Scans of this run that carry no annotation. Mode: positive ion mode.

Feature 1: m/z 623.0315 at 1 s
strong (>30%): 477.984 540.002 623.029
medium (5-30%): 331.713 331.954 351.963 354.934 413.972 475.996 558.026

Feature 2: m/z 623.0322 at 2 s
strong (>30%): 477.985 540.006 623.034
medium (5-30%): 98.984 247.932 333.956 475.993 478.995 541.008 558.019

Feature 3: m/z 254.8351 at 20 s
strong (>30%): 195.112
medium (5-30%): 98.061 109.039 110.071 112.124 125.073 137.065 167.118 194.127 196.120

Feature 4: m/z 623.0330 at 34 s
strong (>30%): 540.008 558.014 623.031
medium (5-30%): 349.971 394.005 413.987 455.988 475.997 477.987 498.977

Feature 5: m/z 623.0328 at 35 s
strong (>30%): 455.987 477.985 540.008 558.016 623.034
medium (5-30%): 149.116 353.958 393.962 416.956 475.985

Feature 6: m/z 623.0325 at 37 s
strong (>30%): 540.007 623.033
medium (5-30%): 318.949 351.963 361.021 393.968 414.048 415.970 476.001 602.035

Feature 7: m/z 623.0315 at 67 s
strong (>30%): 540.003 558.019 623.032
medium (5-30%): 351.961 393.975 413.969 455.991 476.000 541.007 554.072

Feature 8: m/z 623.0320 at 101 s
strong (>30%): 540.013 623.033
medium (5-30%): 252.923 331.954 413.977 415.972 475.996 477.995 541.015 558.025

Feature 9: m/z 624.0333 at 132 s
strong (>30%): 622.030
medium (5-30%): 331.953 455.982 540.004
weak (<5%): 289.944 416.812 475.983 477.988 478.989 622.127

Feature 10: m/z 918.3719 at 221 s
strong (>30%): 127.046 159.079 257.946 279.091 328.221 329.227 350.125 407.695 441.191 536.016

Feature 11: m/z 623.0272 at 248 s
strong (>30%): 413.982 477.984 540.003 558.012 623.031
medium (5-30%): 129.100 365.237 371.203 475.987 541.020

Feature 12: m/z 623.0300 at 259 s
strong (>30%): 413.976 477.998 540.009 623.037
medium (5-30%): 173.085 213.094 266.991 478.986 605.278 621.123

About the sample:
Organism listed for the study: Homo sapiens
MS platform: maXis
Preparation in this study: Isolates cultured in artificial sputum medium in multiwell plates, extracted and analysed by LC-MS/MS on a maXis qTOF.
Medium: artificial sputum medium
Material: culture
Study: CF Strains ASM Media
